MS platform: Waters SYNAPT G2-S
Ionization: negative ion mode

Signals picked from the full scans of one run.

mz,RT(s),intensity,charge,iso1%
490.249,410,5.5e2,-,-
257.140,410,5.3e2,-,-
604.250,410,4.8e2,-,-
519.331,411,3.4e3,-,-
484.273,411,3.4e3,1,30
284.032,411,2.6e3,-,-
587.319,411,1.9e3,1,35
183.103,411,1.8e3,-,-
559.293,411,1.3e3,-,-
285.066,411,1.1e3,-,-
566.240,411,8.1e2,-,-
427.056,411,6.9e2,-,-
862.450,411,5.5e2,-,-
563.247,411,5.0e2,-,-
565.262,411,4.4e2,-,-
718.245,412,4.2e3,1,34
786.231,412,2.6e3,1,34
335.090,412,1.8e3,-,-
572.241,412,1.8e3,-,-
854.217,412,1.0e3,-,-
381.228,412,9.1e2,-,-
401.218,412,7.6e2,-,-
574.239,412,6.6e2,-,-
536.265,412,5.9e2,-,-
548.226,412,5.0e2,-,-
329.067,413,6.8e2,-,-
199.997,413,5.8e2,-,-
620.244,413,4.5e2,-,-
525.249,413,4.3e2,-,-
284.056,414,2.5e3,-,-
492.266,414,2.3e3,-,-
535.272,414,8.8e2,-,-
353.231,414,8.2e2,-,-
351.020,414,4.6e2,-,-
489.321,415,4.1e3,1,25
369.046,415,7.1e2,-,-
555.262,415,6.6e2,-,-
523.327,415,4.9e2,-,-
435.201,415,4.8e2,-,-
612.242,415,4.4e2,-,-
569.277,415,4.3e2,-,-
503.336,416,3.5e3,-,-
475.267,416,2.4e3,1,40
499.292,416,2.2e3,-,-
360.148,416,2.0e3,-,-
571.325,416,1.5e3,-,-
557.308,416,1.3e3,-,-
415.175,416,1.1e3,-,-
564.261,416,6.9e2,-,-
744.549,416,6.1e2,-,-
409.223,416,6.1e2,-,-
611.241,416,5.2e2,-,-
585.306,416,4.8e2,-,-
543.259,418,2.1e3,-,-
393.192,418,1.8e3,1,32
440.211,418,1.3e3,-,-
779.153,418,9.5e2,-,-
503.229,418,9.3e2,-,-
273.170,418,7.4e2,-,-
289.609,418,6.0e2,-,-
567.278,418,4.9e2,-,-
349.166,418,4.2e2,-,-
503.300,419,3.9e3,1,42
397.061,419,3.3e3,-,-
328.065,419,2.3e3,-,-
505.316,419,1.6e3,1,32
371.116,419,1.3e3,-,-
391.178,419,1.2e3,-,-
627.237,419,1.2e3,1,35
695.221,419,9.5e2,-,-
536.322,419,6.5e2,-,-
597.271,419,6.3e2,-,-
253.106,419,6.2e2,-,-
573.305,419,4.5e2,-,-
433.220,420,2.3e3,-,-
559.249,420,2.3e3,1,40
641.176,420,1.5e3,-,-
379.176,420,1.4e3,1,32
481.238,420,9.7e2,-,-
281.139,420,8.6e2,-,-
353.139,420,8.1e2,-,-
213.113,420,5.3e2,-,-
293.139,420,4.3e2,-,-
535.327,420,4.3e2,-,-
235.096,420,4.3e2,-,-
830.589,420,4.2e2,-,-
573.189,421,3.3e3,1,31
541.278,421,2.6e3,-,-
347.186,421,2.2e3,1,21
283.060,421,2.2e3,-,-
351.217,421,2.1e3,-,-
329.173,421,2.0e3,-,-
325.201,421,1.6e3,-,-
586.305,421,1.3e3,-,-
307.191,421,1.2e3,-,-
207.103,421,8.9e2,-,-
647.341,421,8.3e2,-,-
502.288,421,6.0e2,-,-
361.166,421,4.9e2,-,-
463.232,421,4.7e2,-,-
493.268,421,4.6e2,-,-
301.202,421,4.5e2,-,-
857.512,421,4.4e2,-,-
203.065,422,4.2e3,-,-
162.026,422,3.3e3,-,-
421.258,422,2.2e3,-,-
257.176,422,1.6e3,-,-
537.343,422,7.3e2,-,-
375.275,422,7.1e2,-,-
377.289,422,6.3e2,-,-
653.287,422,5.4e2,-,-
525.279,422,4.9e2,-,-
271.155,422,4.5e2,-,-
283.155,422,4.3e2,-,-
447.166,422,4.2e2,-,-
239.090,423,3.6e3,-,-
171.103,423,3.3e3,-,-
464.301,423,2.8e3,-,-
554.314,423,1.6e3,-,-
279.124,423,1.2e3,-,-
532.294,423,1.1e3,-,-
471.241,423,1.1e3,-,-
127.113,423,9.3e2,-,-
599.285,423,7.2e2,-,-
289.106,423,7.1e2,-,-
409.185,423,4.6e2,-,-
586.241,423,4.2e2,-,-
712.300,424,8.6e2,-,-
543.262,425,4.1e3,-,-
491.293,425,2.7e3,-,-
335.059,425,2.5e3,-,-
489.284,425,1.8e3,-,-
565.248,425,1.2e3,1,27
339.048,425,7.8e2,-,-
137.024,425,6.6e2,-,-
1013.428,426,4.1e3,-,-
571.188,426,3.6e3,1,36
525.190,426,2.8e3,1,26
527.267,426,2.8e3,1,21
1109.410,426,2.5e3,1,53
1035.407,426,2.5e3,1,47
489.197,426,1.4e3,-,-
491.209,426,1.3e3,-,-
373.168,426,8.4e2,-,-
460.028,426,8.1e2,-,-
587.161,426,6.0e2,-,-
151.004,426,4.5e2,-,-
639.175,427,2.4e3,1,23
394.886,427,2.3e3,-,-
396.884,427,1.6e3,-,-
895.353,427,1.3e3,-,-
707.162,427,1.3e3,-,-
647.194,427,1.0e3,-,-
775.151,427,7.7e2,-,-
661.164,427,7.3e2,-,-
317.103,427,7.1e2,-,-
1177.395,427,6.8e2,-,-
593.170,427,5.1e2,-,-
569.179,427,5.0e2,-,-
551.266,427,4.7e2,-,-
181.974,429,2.5e3,-,-
469.226,429,2.3e3,1,27
383.062,429,1.9e3,-,-
781.166,429,1.6e3,1,42
849.153,429,7.6e2,-,-
635.163,429,5.7e2,-,-
609.142,429,5.3e2,-,-
503.299,430,3.4e3,-,-
515.268,430,2.4e3,1,32
279.122,430,2.1e3,-,-
150.002,430,1.8e3,-,-
567.176,430,1.3e3,-,-
623.282,430,1.1e3,-,-
233.120,430,4.2e2,-,-
464.301,431,3.3e3,1,33
637.320,431,1.5e3,-,-
537.341,431,8.4e2,-,-
343.212,431,8.1e2,-,-
518.318,432,1.9e3,-,-
188.112,432,6.5e2,-,-
550.287,432,5.8e2,-,-
567.260,433,2.8e3,-,-
268.036,433,2.5e3,-,-
251.128,433,1.9e3,-,-
437.216,433,1.8e3,1,21
599.284,433,1.4e3,1,44
655.305,433,1.3e3,-,-
604.310,433,8.2e2,-,-
499.236,433,8.0e2,-,-
549.293,433,7.6e2,-,-
723.293,433,6.7e2,-,-
146.961,433,6.3e2,-,-
481.315,433,5.1e2,-,-
505.202,433,4.9e2,-,-
596.241,433,4.7e2,-,-
533.252,433,4.7e2,-,-
529.283,434,4.1e3,1,36
465.321,434,1.5e3,1,40
609.225,434,9.1e2,-,-
597.271,434,8.4e2,-,-
